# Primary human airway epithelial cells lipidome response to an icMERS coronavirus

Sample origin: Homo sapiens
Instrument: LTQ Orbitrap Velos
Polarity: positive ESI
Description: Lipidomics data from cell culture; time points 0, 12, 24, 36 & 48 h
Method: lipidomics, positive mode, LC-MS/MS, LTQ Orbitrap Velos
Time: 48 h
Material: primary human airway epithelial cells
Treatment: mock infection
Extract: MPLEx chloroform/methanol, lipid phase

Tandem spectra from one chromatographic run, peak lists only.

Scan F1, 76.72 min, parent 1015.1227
{"masses": [606.5931,745.9006,747.0592,786.7866,870.7362,878.4109,896.8862,954.9829,955.8644,959.1661,967.0442,973.2900,980.3116,985.2649,997.1244,998.1637,998.8481,1006.7948],
 "heights": [0.07,0.05,0.09,0.09,0.09,0.06,0.07,0.13,0.07,0.08,0.07,0.06,0.19,0.11,1.00,0.53,0.07,0.06]}

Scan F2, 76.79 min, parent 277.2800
{"masses": [132.1570,146.1312,217.1434,235.2552,259.1713,260.1286],
 "heights": [0.37,1.00,0.02,0.02,0.12,0.02]}

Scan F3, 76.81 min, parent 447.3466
{"masses": [85.0966,99.1126,141.1083,149.0406,289.0920,307.1926,429.3757,431.2100],
 "heights": [0.20,0.16,0.69,0.06,1.00,0.33,0.04,0.03]}

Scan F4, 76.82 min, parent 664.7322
{"masses": [356.4347,551.4512,552.4571,607.5915,608.5277,629.7151,646.8743,647.8667],
 "heights": [0.03,0.05,0.14,0.13,1.00,0.04,0.83,0.43]}

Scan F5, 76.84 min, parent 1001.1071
{"masses": [449.3301,732.3564,767.9934,797.1281,913.2499,933.0422,940.9502,942.0306,943.9539,956.0654,957.9377,958.7823,966.1984,968.1461,971.2892,974.7017,983.1326,984.1920],
 "heights": [0.04,0.05,0.05,0.05,0.04,0.05,0.17,0.11,0.05,0.08,0.15,0.11,0.17,0.06,0.07,0.05,1.00,0.63]}

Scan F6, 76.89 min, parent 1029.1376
{"masses": [283.3461,617.7250,674.9196,816.7837,862.9285,879.8590,900.3693,909.3632,944.9587,951.9580,954.6243,970.2373,971.6946,974.1312,994.0616,995.0461,1011.7701,1013.1340],
 "heights": [0.03,0.03,0.03,0.03,0.04,0.03,0.03,0.03,0.02,0.03,0.04,0.09,0.06,0.03,0.04,0.07,0.16,1.00]}

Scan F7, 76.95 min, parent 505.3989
{"masses": [281.1703,283.0252,331.2943,343.1332,417.2765,443.3977,444.2902,445.1680,446.1653,447.2864,461.4773,462.2441,463.3970,469.2885,486.7722,487.4313,488.4030,496.8425],
 "heights": [0.05,0.11,0.05,0.06,0.07,0.06,0.07,0.34,0.09,0.11,0.09,0.04,0.12,0.10,0.05,1.00,0.29,0.12]}

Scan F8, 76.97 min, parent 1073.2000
{"masses": [624.9232,749.0386,755.6685,794.7562,954.7870,960.7394,987.1875,997.8776,1009.4906,1012.6033,1013.7777,1015.9301,1029.3417,1030.2026,1038.3417,1052.6487,1055.2562,1056.3252],
 "heights": [0.09,0.08,0.08,0.07,0.10,0.08,0.09,0.07,0.08,0.19,0.12,0.09,0.15,0.12,0.07,0.08,1.00,0.74]}

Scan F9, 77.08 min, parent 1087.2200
{"masses": [576.6903,615.6452,659.4253,720.8965,844.0768,944.6929,985.3489,999.0560,1000.8601,1010.4435,1026.8925,1029.0228,1039.2211,1041.2915,1052.0149,1057.9675,1069.1676,1070.2271],
 "heights": [0.08,0.07,0.08,0.09,0.06,0.09,0.10,0.19,0.07,0.11,0.22,0.11,0.12,0.11,0.32,0.16,0.64,1.00]}

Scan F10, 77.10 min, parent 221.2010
{"masses": [95.0158,118.1406,137.1087,147.0437,148.1566,149.1611,152.0767,161.1575,162.1068,163.1506,165.0372,177.1704,179.0546,185.1568,186.0348,193.1906,203.1856,204.1984],
 "heights": [0.03,0.05,0.03,0.04,0.03,0.11,0.08,0.21,0.10,0.12,0.24,0.07,0.31,0.11,0.06,0.18,1.00,0.12]}

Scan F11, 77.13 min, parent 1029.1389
{"masses": [225.2307,239.2747,281.2607,282.1693,311.2421,622.7837,687.3755,867.5677,908.8920,938.3149,967.0560,969.1268,983.1630,987.1168,994.3372,999.2874,1011.1482,1012.2915],
 "heights": [0.05,0.06,0.05,0.05,0.06,0.05,0.07,0.05,0.05,0.05,0.07,0.12,0.08,0.05,0.05,0.11,0.61,1.00]}

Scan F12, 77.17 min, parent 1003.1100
{"masses": [606.2488,606.9438,610.6992,645.5767,713.9495,744.8367,770.9741,875.8044,902.3783,909.2067,943.1738,943.8723,945.1541,964.7002,968.0551,985.0691,986.0919,986.8230],
 "heights": [0.09,0.07,0.07,0.07,0.07,0.08,0.10,0.10,0.07,0.08,0.14,0.12,0.09,0.07,0.09,1.00,0.74,0.07]}

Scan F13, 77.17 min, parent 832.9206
{"masses": [149.0430,184.0729,254.2864,268.3000,272.2930,282.3149,296.3304,300.3248,313.0948,324.3609,328.3575,338.3770,355.0688,356.3857,702.7694,744.8339,814.9030,832.9216],
 "heights": [0.02,0.23,0.03,0.02,0.04,0.09,0.04,0.29,0.02,0.02,0.04,0.34,0.04,0.05,0.02,0.03,0.07,1.00]}

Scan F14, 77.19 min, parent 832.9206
{"masses": [282.2571,300.3418,301.1498,328.3791,355.0805,356.2816,503.2548,594.6730,660.8885,679.0409,745.0531,771.9421,772.8761,773.7167,800.9318,814.9683,815.9086],
 "heights": [0.06,1.00,0.04,0.03,0.09,0.09,0.03,0.03,0.02,0.02,0.04,0.02,0.03,0.02,0.02,0.34,0.17]}

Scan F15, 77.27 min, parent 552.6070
{"masses": [297.3558,496.3638,534.7087,535.7741],
 "heights": [0.10,0.07,1.00,0.43]}

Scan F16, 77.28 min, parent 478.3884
{"masses": [337.2589,338.2975,361.2622,404.4396,417.4638,418.2682,419.2809,420.1235,421.3017,433.3475,434.3040,435.3289,436.5204,443.4018,459.4510,460.4227,461.4600,469.8558],
 "heights": [0.07,0.06,0.08,0.07,0.07,0.23,0.11,0.25,0.10,0.15,0.07,0.08,0.11,0.12,0.10,1.00,0.47,0.07]}

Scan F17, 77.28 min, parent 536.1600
{"masses": [149.0447,167.0552,221.0843,223.0632,225.0425,239.0950,281.0507,299.0613,320.9186,322.9143,326.9655,341.0177,344.9762,358.8436,359.0280,415.0359,417.8568,476.8689],
 "heights": [0.59,0.18,0.09,0.09,0.05,0.06,0.56,1.00,0.10,0.04,0.04,0.07,0.27,0.09,0.16,0.33,0.34,0.18]}

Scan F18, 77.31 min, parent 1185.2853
{"masses": [461.2679,575.4738,803.6941,823.6827,891.4684,918.0464,940.1180,1043.0812,1060.1832,1073.1780,1092.2296,1125.4189,1126.1663,1128.4801,1156.5050,1157.4740,1167.3821,1168.4344],
 "heights": [0.16,0.17,0.22,0.17,0.17,0.19,0.15,0.25,0.18,0.24,0.17,0.55,0.34,0.19,0.18,0.21,1.00,0.81]}

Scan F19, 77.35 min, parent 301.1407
{"masses": [131.0199,165.2155,175.0076,179.0035,187.0962,198.1788,215.8631,227.2780,241.1416,242.2212,243.0733,255.1585,256.1493,257.1784,259.2892,273.3020,283.2477,284.3134],
 "heights": [0.05,0.08,0.06,0.05,0.05,0.05,0.07,0.07,0.49,0.20,0.10,0.10,0.11,0.08,0.25,0.06,1.00,0.31]}

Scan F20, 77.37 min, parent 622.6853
{"masses": [267.2854,300.2890,310.3573,323.2887,354.4034,356.4241,535.7916,561.8189,562.6705,563.6461,564.4180,587.6387,604.7005,605.6204],
 "heights": [0.04,0.08,0.03,0.04,0.04,0.07,0.02,0.05,0.12,0.05,0.03,0.02,1.00,0.20]}

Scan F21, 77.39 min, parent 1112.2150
{"masses": [788.0731,811.8983,860.1531,875.7350,929.2235,984.3438,1053.1481,1055.5210,1056.9717,1063.3927,1067.2579,1071.1700,1077.2462,1079.0780,1081.6915,1083.6726,1095.2926,1096.3435],
 "heights": [0.10,0.14,0.15,0.23,0.13,0.19,0.22,0.14,0.12,0.21,0.17,0.13,0.28,0.13,0.16,0.18,1.00,0.40]}

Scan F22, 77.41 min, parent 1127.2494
{"masses": [538.6158,623.9781,805.1573,915.0813,927.4828,955.5790,959.6049,970.8484,986.4031,1066.0605,1067.3379,1068.9131,1071.3523,1085.3214,1091.3251,1092.1941,1109.3649,1110.3645],
 "heights": [0.21,0.16,0.13,0.13,0.13,0.13,0.12,0.14,0.26,0.32,0.36,0.14,0.12,0.23,0.26,0.19,1.00,0.25]}

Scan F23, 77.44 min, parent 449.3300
{"masses": [99.1020,141.1153,142.1424,290.0220,291.1455,308.2847,309.3501,331.1407,361.4336,375.2131,389.3831,391.3625,405.2772,413.4003,431.3987,432.3643,433.3125,440.8253],
 "heights": [0.13,0.59,0.43,0.58,0.73,0.23,0.26,0.11,0.10,0.14,0.38,0.26,0.11,0.20,1.00,0.39,0.21,0.20]}

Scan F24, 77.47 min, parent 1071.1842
{"masses": [252.0779,253.2689,417.3736,874.7523,890.0741,900.4760,910.1353,950.9259,959.9735,962.0029,1009.8949,1012.2416,1013.7841,1025.4647,1029.0583,1053.3082,1054.5874,1055.3680],
 "heights": [0.05,0.07,0.05,0.05,0.06,0.06,0.04,0.08,0.05,0.05,0.05,0.07,0.07,0.06,0.05,0.07,0.90,1.00]}

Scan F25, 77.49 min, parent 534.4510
{"masses": [388.3531,415.9616,416.9338,419.8552,433.0995,447.4047,449.5474,471.4875,474.0952,475.0496,476.3151,477.4370,491.2189,498.4523,499.4481,506.5897,516.4262,517.4990],
 "heights": [0.06,0.23,0.06,0.05,0.07,0.05,0.07,0.06,0.36,0.32,0.19,0.06,0.06,0.10,0.06,0.06,1.00,0.45]}

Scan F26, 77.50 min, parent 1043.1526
{"masses": [453.4946,552.7092,590.7913,617.7071,702.8442,790.9436,801.6838,842.7676,926.2228,955.3350,982.9862,985.2284,997.0342,1000.0635,1007.1857,1008.3154,1025.1606,1026.2286],
 "heights": [0.07,0.09,0.08,0.08,0.11,0.08,0.07,0.08,0.08,0.08,0.37,0.13,0.10,0.15,0.13,0.12,0.67,1.00]}

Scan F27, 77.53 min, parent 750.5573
{"masses": [283.3334,338.4107,339.3758,390.2910,576.8049,577.7969,578.7894,579.7969,580.7076,595.6949,609.7141,690.5931,691.5554,692.4641,705.6106,707.5244,732.0283,732.8052],
 "heights": [0.18,0.29,0.39,0.29,0.29,1.00,0.28,0.86,0.18,0.31,0.21,0.33,0.18,0.19,0.19,0.77,0.35,0.79]}

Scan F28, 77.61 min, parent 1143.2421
{"masses": [594.9011,769.6797,894.0508,894.8160,899.0510,977.4976,1041.2565,1057.7003,1063.8364,1083.0417,1099.2482,1100.0315,1107.5067,1109.2623,1113.3524,1115.3286,1125.2190,1126.4402],
 "heights": [0.17,0.16,0.29,0.21,0.23,0.20,0.31,0.19,0.16,0.58,0.17,0.21,0.25,0.20,0.58,0.17,0.97,1.00]}

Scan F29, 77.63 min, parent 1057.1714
{"masses": [356.4368,758.1147,811.6870,823.7108,879.1171,885.9628,925.6886,927.1389,954.9653,994.9495,996.0210,997.3076,999.3218,1001.6101,1022.5519,1038.7125,1039.3893,1040.1626],
 "heights": [0.10,0.14,0.11,0.11,0.09,0.09,0.19,0.09,0.11,0.15,0.14,0.28,0.21,0.11,0.16,0.35,1.00,0.53]}

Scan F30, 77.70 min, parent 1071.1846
{"masses": [393.4747,456.8643,680.1455,735.0586,753.8232,854.8302,931.8822,944.0549,967.9989,983.0713,1011.0503,1013.0142,1017.5682,1036.3763,1052.1941,1053.2573,1054.3311,1061.6609],
 "heights": [0.05,0.04,0.05,0.05,0.04,0.05,0.05,0.04,0.05,0.06,0.12,0.05,0.05,0.06,0.17,0.59,1.00,0.06]}

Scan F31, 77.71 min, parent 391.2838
{"masses": [113.0910,148.9829,167.0098,261.0305,279.1388,373.3891],
 "heights": [0.32,0.98,0.19,0.22,1.00,0.04]}

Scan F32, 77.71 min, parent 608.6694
{"masses": [296.3418,352.4242,353.3720,552.4824,590.7582,591.7379],
 "heights": [0.22,0.26,0.07,0.05,1.00,0.56]}

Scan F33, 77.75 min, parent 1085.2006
{"masses": [829.0920,832.7191,910.9154,940.0317,953.1058,1000.9851,1011.0355,1025.1565,1026.1035,1027.0524,1032.3903,1041.1952,1042.2240,1049.3627,1050.0894,1055.7633,1067.1963,1068.2001],
 "heights": [0.07,0.07,0.06,0.06,0.08,0.08,0.09,0.17,0.17,0.11,0.09,0.06,0.12,0.05,0.14,0.09,0.90,1.00]}

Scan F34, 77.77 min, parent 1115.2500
{"masses": [600.2982,608.8342,731.0651,767.7822,790.9521,895.8191,953.4606,1000.6710,1009.3013,1012.8127,1030.0502,1038.0632,1052.2970,1055.0758,1072.1570,1088.0878,1097.2859,1098.2817],
 "heights": [0.13,0.14,0.17,0.19,0.10,0.14,0.13,0.18,0.21,0.15,0.22,0.13,0.10,0.25,0.20,0.13,1.00,0.37]}

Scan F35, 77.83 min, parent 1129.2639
{"masses": [718.8730,793.9470,872.0540,873.2799,914.9486,938.8906,983.9412,985.1178,998.1393,1041.1512,1051.0472,1067.2391,1071.1254,1090.2047,1090.9752,1094.1487,1110.8186,1112.2819],
 "heights": [0.30,0.30,0.31,0.35,0.55,0.36,0.32,0.34,0.27,0.54,0.27,0.48,0.29,0.29,0.33,0.26,1.00,0.43]}

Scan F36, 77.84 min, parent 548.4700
{"masses": [120.9950,165.1299,181.1679,225.2030,231.1318,258.0704,264.2661,292.0751,360.8410],
 "heights": [0.79,0.54,0.46,0.58,0.57,0.63,0.95,0.57,1.00]}

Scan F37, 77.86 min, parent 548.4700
{"masses": [306.1156,428.2911,463.2812,464.3267,471.3919,474.4612,475.3681,488.1939,489.3378,490.2546,491.2851,503.6126,506.3806,518.4940,529.7249,530.5689,531.4179,540.0935],
 "heights": [0.08,0.06,0.09,0.09,0.06,0.10,0.41,0.25,0.22,0.16,0.08,0.09,0.06,0.08,0.10,1.00,0.66,0.09]}

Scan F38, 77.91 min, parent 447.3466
{"masses": [85.0750,99.0993,141.0784,148.9538,289.1174,307.1808,429.4344,431.2455],
 "heights": [0.22,0.16,0.78,0.05,1.00,0.34,0.05,0.03]}

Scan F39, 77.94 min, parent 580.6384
{"masses": [268.2835,296.3611,324.3682,352.4173,520.4722,562.7041,563.7294],
 "heights": [0.08,0.14,0.18,0.12,0.04,1.00,0.60]}

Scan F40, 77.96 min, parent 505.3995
{"masses": [281.0473,283.1671,371.1378,386.3837,403.3499,417.3075,419.4697,445.2211,446.1530,447.2915,459.1974,461.3651,464.3235,469.3453,477.4083,487.4775,488.4595,496.8787],
 "heights": [0.08,0.12,0.06,0.07,0.09,0.14,0.07,0.37,0.07,0.29,0.10,0.10,0.06,0.06,0.06,1.00,0.18,0.12]}

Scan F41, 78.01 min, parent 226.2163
{"masses": [86.1120,100.0939,141.0555,150.1507,155.0998,166.0794,167.1487,168.1928,169.1056,184.1099,184.9597,198.0913,208.1628,209.1003],
 "heights": [0.26,0.19,0.10,0.14,0.04,0.36,1.00,0.03,0.03,0.09,0.03,0.03,0.23,0.09]}

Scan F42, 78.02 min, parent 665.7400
{"masses": [338.3773,352.3935,353.3969,356.3889,646.7220,647.7263,665.7358],
 "heights": [0.01,0.11,0.04,0.01,0.05,0.04,1.00]}

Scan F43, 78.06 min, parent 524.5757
{"masses": [296.3587,464.3797,465.2988,466.4535,489.4075,507.6066],
 "heights": [0.63,0.23,0.14,0.09,0.09,1.00]}

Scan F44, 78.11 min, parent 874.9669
{"masses": [106.8851,151.0173,184.0724,268.2994,282.3141,300.3250,324.3616,338.3770,492.5211,499.9066,575.5012,577.5191,618.6903,721.5304,763.2976,856.9537,857.9460,874.9661],
 "heights": [0.02,0.01,0.03,0.10,0.02,0.32,0.09,0.17,0.02,0.01,0.05,0.02,0.02,0.02,0.02,0.03,0.02,1.00]}

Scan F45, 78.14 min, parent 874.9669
{"masses": [300.3027,300.9062,324.3778,338.4047,575.5863,577.6459,601.7072,603.6572,786.9990,789.6434,814.8833,839.9180,843.0397,856.9911,857.9590],
 "heights": [1.00,0.05,0.06,0.03,0.10,0.07,0.04,0.06,0.03,0.02,0.03,0.03,0.03,0.18,0.18]}

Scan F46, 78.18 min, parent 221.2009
{"masses": [109.0635,132.8215,135.1463,137.1798,149.1679,151.1472,161.0537,162.1494,163.1313,177.1990,179.1320,180.1173,184.9870,185.9592,191.0748,193.1160,203.1189,204.2409],
 "heights": [0.05,0.04,0.11,0.04,0.04,0.07,0.40,0.04,0.21,0.06,0.18,0.04,0.04,0.03,0.03,0.13,1.00,0.10]}

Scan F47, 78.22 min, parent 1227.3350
{"masses": [589.7759,887.1526,1001.3248,1012.0609,1083.7365,1101.4080,1130.5447,1139.1693,1150.0936,1166.3242,1167.4071,1168.5024,1170.1965,1183.0942,1197.5836,1209.4067,1210.4438,1211.1981],
 "heights": [0.16,0.18,0.32,0.16,0.19,0.19,0.15,0.16,0.20,0.16,0.24,0.21,0.20,0.32,0.20,1.00,0.86,0.21]}

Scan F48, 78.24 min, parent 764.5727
{"masses": [338.4150,567.8666,577.8693,596.8337,605.7952,632.8757,633.8060,634.8143,635.7607,651.9230,679.2654,704.4250,705.4487,720.1395,721.4751,746.7252,747.7351,755.7168],
 "heights": [0.58,0.11,0.14,0.16,0.20,0.17,0.60,0.28,0.18,0.11,0.12,0.44,0.12,0.19,0.18,1.00,0.26,0.14]}

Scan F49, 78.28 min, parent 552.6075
{"masses": [296.3470,496.3597,534.6765,535.6713],
 "heights": [0.57,0.07,1.00,0.44]}

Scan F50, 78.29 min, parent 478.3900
{"masses": [106.8882,215.8230,249.9730,263.9010,275.1234,281.9275,304.9033,322.9144,359.8375,360.8383,418.8555,419.8520,437.8605],
 "heights": [0.02,0.03,0.02,0.05,0.02,0.02,0.13,0.30,0.03,0.28,0.16,1.00,0.04]}

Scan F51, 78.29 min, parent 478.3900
{"masses": [337.3155,360.9851,391.2840,393.2896,394.2320,418.2862,419.3236,420.2118,421.2449,433.4541,434.2885,435.3122,436.3295,447.5211,459.7938,460.4180,461.3024,462.4154],
 "heights": [0.09,0.22,0.07,0.16,0.07,0.39,0.31,0.24,0.14,0.16,0.10,0.12,0.13,0.10,0.19,1.00,0.58,0.10]}

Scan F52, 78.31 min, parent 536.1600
{"masses": [149.0446,167.0551,221.0836,223.0631,239.0945,281.0506,299.0612,320.9182,322.9149,341.0171,344.9758,358.8434,359.0279,415.0357,417.8562,451.8621,476.8693,503.1079],
 "heights": [0.43,0.13,0.08,0.10,0.06,0.53,1.00,0.08,0.05,0.08,0.13,0.06,0.15,0.51,0.22,0.05,0.47,0.09]}

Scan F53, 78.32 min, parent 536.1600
{"masses": [281.0348,475.7810,476.7672,503.1562,517.5514,519.1289,519.7929],
 "heights": [0.26,0.03,0.04,0.42,0.04,1.00,0.05]}

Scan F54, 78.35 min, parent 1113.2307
{"masses": [356.3482,484.5455,589.7335,805.0630,860.6877,889.0356,930.8041,939.2273,1011.2930,1019.2800,1054.9176,1068.3888,1069.0271,1072.1948,1078.2020,1085.7566,1095.5453,1096.4109],
 "heights": [0.17,0.22,0.11,0.51,0.19,0.35,0.14,0.13,0.09,0.37,0.22,0.31,0.09,0.48,0.20,0.50,1.00,0.23]}

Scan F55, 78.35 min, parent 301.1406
{"masses": [92.1108,193.9529,216.8887,230.9629,234.8975,240.2315,243.0111,245.0780,258.8987,276.9091,277.8248,282.3153,283.3123,294.8279,301.1405],
 "heights": [0.01,0.01,0.01,0.01,0.02,0.09,0.01,0.02,0.03,0.02,0.04,0.03,0.01,0.03,1.00]}

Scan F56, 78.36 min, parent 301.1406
{"masses": [189.1047,197.1344,199.1399,201.1722,211.0820,212.8083,214.0170,215.1585,240.1855,241.1638,243.2206,245.2088,255.2323,257.2094,258.2159,259.2758,283.2630,284.0561],
 "heights": [0.06,0.07,0.05,0.10,0.06,0.09,0.16,0.05,0.66,0.47,0.16,0.09,0.13,0.10,0.08,0.14,1.00,0.15]}

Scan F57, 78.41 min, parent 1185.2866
{"masses": [555.4244,716.7145,836.6077,838.6996,932.4446,1043.2882,1054.1471,1069.8043,1072.4529,1075.4772,1081.3737,1097.5614,1100.4248,1125.2797,1126.0074,1138.4808,1167.4458,1168.4386],
 "heights": [0.08,0.13,0.10,0.09,0.10,0.08,0.09,0.14,0.12,0.10,0.08,0.12,0.13,0.28,0.19,0.13,0.23,1.00]}

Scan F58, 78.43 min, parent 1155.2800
{"masses": [593.6242,595.5063,674.9333,725.4276,782.8163,783.9760,790.2197,845.0021,884.8823,1000.2356,1068.2250,1095.4236,1096.2312,1106.0515,1113.3335,1124.1592,1137.4708,1138.4087],
 "heights": [0.14,0.16,0.13,0.19,0.17,0.22,0.15,0.16,0.17,0.23,0.23,0.25,0.21,0.15,0.43,0.12,1.00,0.82]}

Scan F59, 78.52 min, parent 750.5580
{"masses": [390.3145,412.4126,626.5140,648.6224,652.7023,661.7883,663.6414,665.5715,672.6326,673.7435,679.6923,690.7583,692.7023,707.6516,715.7698,732.7167,733.6345,742.0406],
 "heights": [0.14,0.11,0.12,0.10,0.12,0.09,0.11,0.13,0.14,0.09,0.10,0.34,0.15,0.77,0.14,1.00,0.24,0.11]}

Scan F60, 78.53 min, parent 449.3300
{"masses": [141.0739,142.1701,149.0386,281.3050,289.0792,290.1940,291.1614,309.2525,389.1983,391.3914,392.0527,403.4814,407.2542,408.2277,413.4426,431.4096,432.2894,433.1609],
 "heights": [0.52,0.34,0.09,0.08,0.10,0.42,0.50,0.19,0.29,0.09,0.08,0.10,0.09,0.08,0.17,1.00,0.24,0.11]}

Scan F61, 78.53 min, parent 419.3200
{"masses": [117.0698,149.0231,335.8307,359.8368,360.8383,378.8489],
 "heights": [0.14,0.22,0.03,0.04,1.00,0.04]}

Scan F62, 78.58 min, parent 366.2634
{"masses": [221.0216,226.2752,250.1402,258.0503,260.3226,281.1535,296.1625,306.2134,307.3094,308.2432,320.3113,322.2519,323.0606,324.2820,325.1287,330.2259,348.2659,349.2690],
 "heights": [0.05,0.04,0.06,0.05,0.05,0.05,0.05,0.44,0.14,0.16,0.06,0.12,0.05,0.09,0.04,0.07,1.00,0.35]}

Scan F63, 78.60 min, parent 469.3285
{"masses": [213.0876,329.2018,357.3112,384.2341,385.2504,393.3369,409.1920,410.2980,411.2385,423.6525,425.3638,426.3524,427.2990,433.4545,450.6961,451.4409,452.4243,460.5174],
 "heights": [0.05,0.50,0.05,0.08,0.16,0.07,0.52,0.23,0.08,0.08,0.07,0.10,0.15,0.08,0.20,1.00,0.57,0.15]}

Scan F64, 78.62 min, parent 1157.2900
{"masses": [341.2816,702.9744,858.0538,869.9589,871.9088,895.1735,945.8896,971.1681,1037.1323,1041.9608,1061.6508,1080.3063,1098.0594,1099.6608,1112.1173,1122.1718,1139.4252,1140.3564],
 "heights": [0.17,0.32,0.20,0.20,0.17,0.22,0.29,0.50,0.15,0.31,0.19,0.24,0.37,0.26,0.24,0.22,1.00,0.38]}

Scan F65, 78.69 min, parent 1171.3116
{"masses": [328.3921,501.4636,608.7478,732.9116,789.3917,851.7574,919.7056,920.6136,940.8127,942.9594,985.4100,1002.8138,1041.7205,1058.1720,1112.0581,1125.3376,1153.2415,1154.6487],
 "heights": [0.21,0.34,0.31,0.22,0.37,0.31,0.54,0.39,0.39,0.28,0.57,0.43,0.34,0.42,0.35,0.34,1.00,0.58]}

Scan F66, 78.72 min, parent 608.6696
{"masses": [296.3520,552.4789,590.7737,591.7967],
 "heights": [0.20,0.08,1.00,0.55]}

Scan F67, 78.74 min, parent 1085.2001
{"masses": [758.5536,815.9816,832.8260,833.7307,869.9769,920.9574,1001.0604,1011.0884,1024.1149,1025.0874,1025.9930,1027.0416,1037.1923,1049.4391,1050.2714,1067.1940,1068.3331,1069.0614],
 "heights": [0.09,0.09,0.08,0.09,0.07,0.08,0.07,0.10,0.26,0.14,0.14,0.18,0.11,0.13,0.10,1.00,0.68,0.12]}

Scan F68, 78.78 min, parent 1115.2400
{"masses": [325.3608,550.6750,682.5499,720.9392,802.7134,816.0249,830.4929,863.8534,998.8682,1003.7159,1027.1289,1029.8739,1033.1992,1054.2086,1055.8744,1065.3291,1097.2386,1098.3191],
 "heights": [0.34,0.50,0.36,0.47,0.40,0.46,0.33,0.38,0.38,0.99,0.36,0.42,0.36,0.61,0.80,0.39,1.00,0.87]}

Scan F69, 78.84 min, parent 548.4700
{"masses": [120.9956,123.1170,133.0858,145.1758,225.9561,305.1377,317.1006,417.8549,433.8690],
 "heights": [0.62,0.82,1.00,0.49,0.53,0.85,0.59,0.58,0.57]}

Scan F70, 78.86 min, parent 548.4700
{"masses": [281.3466,418.1474,450.7575,461.3241,464.4147,471.4091,475.3077,488.2473,489.0431,490.1975,503.8959,505.4445,506.4421,518.1817,530.4768,531.4229,532.3063,539.6501],
 "heights": [0.07,0.14,0.07,0.09,0.09,0.09,0.72,0.21,0.25,0.13,0.10,0.10,0.08,0.08,1.00,0.70,0.09,0.10]}

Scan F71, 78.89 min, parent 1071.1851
{"masses": [304.1221,819.9778,839.0114,888.9022,897.9023,907.8519,908.7214,921.6770,955.9325,985.7310,1006.5458,1011.2603,1012.1239,1027.1412,1028.3112,1033.4210,1052.9824,1054.2778],
 "heights": [0.05,0.06,0.05,0.07,0.05,0.04,0.04,0.05,0.04,0.05,0.05,0.09,0.15,0.07,0.11,0.05,0.47,1.00]}

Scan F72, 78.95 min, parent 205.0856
{"masses": [116.0389,120.9557,125.0511,135.1389,145.1328,147.0767,149.0299,161.1119,163.0705,164.0566,186.2069,187.2418,188.0757],
 "heights": [0.07,0.02,0.08,0.12,0.33,0.18,1.00,0.03,0.14,0.23,0.05,0.51,0.08]}

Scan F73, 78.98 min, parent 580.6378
{"masses": [296.3076,297.3496,312.3337,325.3336,352.4309,521.2985,562.6989,563.6932],
 "heights": [0.21,0.05,0.04,0.06,0.13,0.05,1.00,0.55]}

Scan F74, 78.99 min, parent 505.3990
{"masses": [267.2654,283.0873,343.1711,401.2300,405.2065,417.0680,420.2328,444.7591,445.4440,446.4138,447.2102,448.0047,459.4349,463.3377,469.4048,487.4337,488.4245,496.9735],
 "heights": [0.06,0.09,0.06,0.06,0.06,0.08,0.08,0.08,0.30,0.11,0.18,0.07,0.08,0.07,0.11,1.00,0.10,0.20]}
